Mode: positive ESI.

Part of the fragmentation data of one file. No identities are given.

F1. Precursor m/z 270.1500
255.1037:39 253.0680:33 252.0993:53 231.1380:29 175.1439:31 174.1273:39 135.1171:52 130.0496:98 129.0657:58 113.1066:68 84.0444:100 80.9477:39 71.0853:72 51.0227:48

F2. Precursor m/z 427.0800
255.1191:16 222.9811:15 198.1288:17 191.0410:100 180.1127:11 167.1038:11 59.0602:10

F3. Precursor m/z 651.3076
423.1417:58 237.1021:64 163.1484:35 121.1014:38 101.0598:28 91.0538:28 69.0336:100 59.0605:31

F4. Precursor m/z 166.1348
166.1346:100 148.0763:2 104.0421:5 103.0389:6

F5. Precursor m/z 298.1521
282.0497:44 258.2791:47 244.9110:28 238.1192:100 238.0827:29 221.0939:99 219.1020:29 208.0717:53 194.0927:59 172.1203:84 113.1071:27 88.0755:59 77.1090:51

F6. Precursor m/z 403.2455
271.1151:57 133.0864:100

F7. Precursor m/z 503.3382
299.0610:75 195.1167:39 147.0650:46 119.0851:41 91.0538:100 73.0473:32 71.0860:59 70.0374:35 59.0606:58 58.0731:86 57.0698:43

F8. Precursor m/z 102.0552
102.0547:41 74.0966:13 60.0807:100

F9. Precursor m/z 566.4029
297.1268:45 282.2822:98 199.1332:51 185.9997:45 176.1069:35 173.0963:59 133.0875:100 89.0594:75 58.0653:70

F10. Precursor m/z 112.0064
97.0745:100 82.0651:63

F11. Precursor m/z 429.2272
343.2878:64 225.0981:84 133.1010:100 59.0606:44

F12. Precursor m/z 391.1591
391.1577:75 315.1900:100 219.9813:58 182.1311:47 135.0997:32 89.0598:36

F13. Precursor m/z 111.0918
111.0916:100 83.0605:6 70.0301:1

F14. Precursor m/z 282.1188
265.2533:92 264.1984:78 264.0545:46 246.0969:38 211.1351:91 202.1235:37 202.0725:63 198.0763:45 197.0239:72 180.0654:72 143.0592:100 134.0964:46 102.0555:42 73.0467:31

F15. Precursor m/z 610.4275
415.0370:26 400.9844:12 326.9669:8 285.0119:20 266.9986:66 149.0453:32 147.0658:17 123.1042:16 80.0496:12 73.0469:100

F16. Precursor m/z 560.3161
465.0142:22 400.1241:32 104.1079:100

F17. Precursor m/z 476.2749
119.0859:13 60.0635:58 59.0603:100

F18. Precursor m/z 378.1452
209.1742:19 164.1078:5 143.1224:23 121.1020:9 59.0602:100

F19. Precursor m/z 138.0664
114.9714:39 106.0288:30 97.0398:64 94.0649:92 78.0339:100

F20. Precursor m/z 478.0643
371.1255:57 323.9811:62 302.0199:100 258.0293:26 243.0059:30 240.9422:40 146.9778:50 135.0727:65 87.0550:58 74.0236:68

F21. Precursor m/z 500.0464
362.8337:25 343.0821:18 334.0107:21 329.9788:21 323.9998:85 296.1326:66 280.0233:100 207.9901:44 181.9526:17 73.0282:59

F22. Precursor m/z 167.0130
84.9597:100

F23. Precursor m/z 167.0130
84.9597:100

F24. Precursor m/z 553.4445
497.2994:78 327.0770:18 59.0603:100

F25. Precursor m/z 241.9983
142.0863:100 112.0760:94

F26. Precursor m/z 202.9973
179.9806:25 161.9713:89 114.0552:10 97.0107:10 82.0137:100 60.0632:8

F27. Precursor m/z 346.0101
302.0189:81 258.0301:20 243.0058:63 212.0309:40 200.9735:20 199.0160:22 177.0086:20 173.9844:14 171.0209:34 168.0356:12 156.9831:18 112.0997:100 101.9645:8 97.9701:16 89.9403:18

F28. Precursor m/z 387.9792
326.0099:10 280.9995:16 277.0105:18 271.9677:100 221.9668:12 218.9764:8 216.0193:15 194.0372:8 192.0780:12 180.0425:12 178.0299:13 146.1049:9

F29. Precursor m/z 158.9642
146.1176:100 131.0497:44 60.0644:34 58.0656:53 56.0133:65

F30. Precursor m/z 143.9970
98.0964:100 84.9597:74

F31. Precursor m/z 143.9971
84.9594:100 73.0282:57 62.9288:23

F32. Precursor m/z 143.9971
121.9665:16 117.0585:47 103.9563:12 84.9600:100 73.0291:26

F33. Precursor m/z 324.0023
306.2805:39 264.9899:83 239.0089:68 236.0230:21 222.9544:70 220.9981:97 207.9909:20 194.0189:27 192.9797:100 180.9798:30 178.9877:52 178.9653:53 165.9566:27 164.9854:23 161.1074:14 135.9454:14 107.0575:14 99.0818:19

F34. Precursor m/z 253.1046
211.1490:48 202.0780:54 197.1326:44 193.0496:45 131.0854:71 123.0802:43 121.9659:78 115.0147:100 107.0859:76

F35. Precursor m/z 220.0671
220.0669:100 203.0401:21 177.0609:25 159.0508:59 87.9770:12

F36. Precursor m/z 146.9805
123.9642:4 105.9537:5 105.1103:6 104.1071:100 60.0808:4

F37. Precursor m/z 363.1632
363.1621:100 305.1584:11 54.0338:2

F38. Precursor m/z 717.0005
570.0081:11 467.9517:14 425.9180:23 423.9610:12 398.9279:14 396.9550:17 382.9342:20 379.9756:30 371.9969:100 354.9888:13 328.0456:15 325.9922:58 283.0085:25 282.0020:46 256.0236:19 240.0264:34 196.0015:20 73.0284:15

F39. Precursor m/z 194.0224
135.0440:100 59.0729:36 58.0653:36

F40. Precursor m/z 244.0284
172.0796:100 158.0300:57

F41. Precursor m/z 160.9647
97.9326:100 72.9380:83 72.0808:92

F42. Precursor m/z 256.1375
210.1728:12 181.1246:7 180.1211:100 80.0495:9 58.0652:4

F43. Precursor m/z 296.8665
279.2325:41 241.0968:47 181.0829:55 161.0175:45 123.1007:79 90.9765:58 81.0698:51 80.9482:100

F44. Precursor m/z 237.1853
177.0914:100 139.1485:76

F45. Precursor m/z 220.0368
203.1308:56 192.1379:100 178.0863:27 176.1037:52 157.0045:73 115.9784:75 78.0420:48

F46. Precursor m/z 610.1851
400.9922:7 363.1673:6 355.0694:13 341.0201:7 285.0099:5 281.0523:18 266.9986:31 249.1838:6 221.0849:19 149.0454:8 147.0669:9 73.0468:100

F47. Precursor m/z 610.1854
544.0574:7 441.2105:14 400.9881:28 355.0702:7 299.0619:15 285.0108:19 281.0512:35 267.0014:14 221.0844:34 207.0316:9 187.0300:4 149.0445:28 147.0648:24 91.0575:19 73.0467:100

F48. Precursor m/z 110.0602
110.0601:100 82.0655:1 68.9934:2

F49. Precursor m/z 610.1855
400.9839:97 364.3227:23 355.0721:15 341.0187:12 285.0099:33 281.0541:21 266.9988:100 251.1020:16 250.9676:28 221.0845:12 149.0455:13 147.0663:18 131.0732:28 74.0316:6 73.0467:60 68.0463:44 57.0530:16

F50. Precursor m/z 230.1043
230.1034:100 202.0779:3 74.0965:9 58.0652:25 57.0697:6

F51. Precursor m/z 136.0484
136.0481:100 121.0533:39 118.0650:23 113.1071:23 94.0774:15 77.0389:18 60.0442:16

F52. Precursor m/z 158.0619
158.0612:100 143.0800:22 140.0288:18 132.0624:17 74.0960:7 70.0647:26 52.0184:9

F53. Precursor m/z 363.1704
345.2804:17 285.1505:14 89.0595:100 59.0604:68

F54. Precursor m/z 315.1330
201.0281:7 184.0795:8 170.0640:4 169.0607:100 77.1092:6 62.9820:6

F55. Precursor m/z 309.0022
249.1173:9 229.0446:100 209.1170:5 195.1124:7 173.1338:5 155.0074:6

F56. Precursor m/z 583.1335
435.1838:17 407.1876:100 373.9541:27 351.9725:14 349.1851:9 264.9894:9 256.9924:15 247.0942:26 185.0925:22 141.1017:13

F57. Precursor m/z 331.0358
313.3314:23 275.0247:32 270.0183:15 269.0122:41 242.1880:35 240.0342:17 226.0287:17 225.0452:15 224.0033:31 194.9792:23 193.0222:18 182.0280:33 181.0655:26 176.9996:21 168.0151:31 150.9887:100 91.0582:13 87.9718:16

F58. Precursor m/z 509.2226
509.2221:66 451.2148:100 365.2302:18 347.1462:19 231.0832:15 170.1018:16 102.0914:9

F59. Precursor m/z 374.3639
374.3638:100 180.1205:59 174.1357:30 139.0756:46 131.0705:41 122.0812:74 118.0861:55 87.0445:93 80.0496:62 74.0598:40

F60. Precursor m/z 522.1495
415.3199:30 397.0501:31 324.0081:91 283.0510:60 280.9986:83 264.9884:26 251.9798:17 249.9878:79 216.0307:43 155.1627:28 138.1359:100 58.0657:16
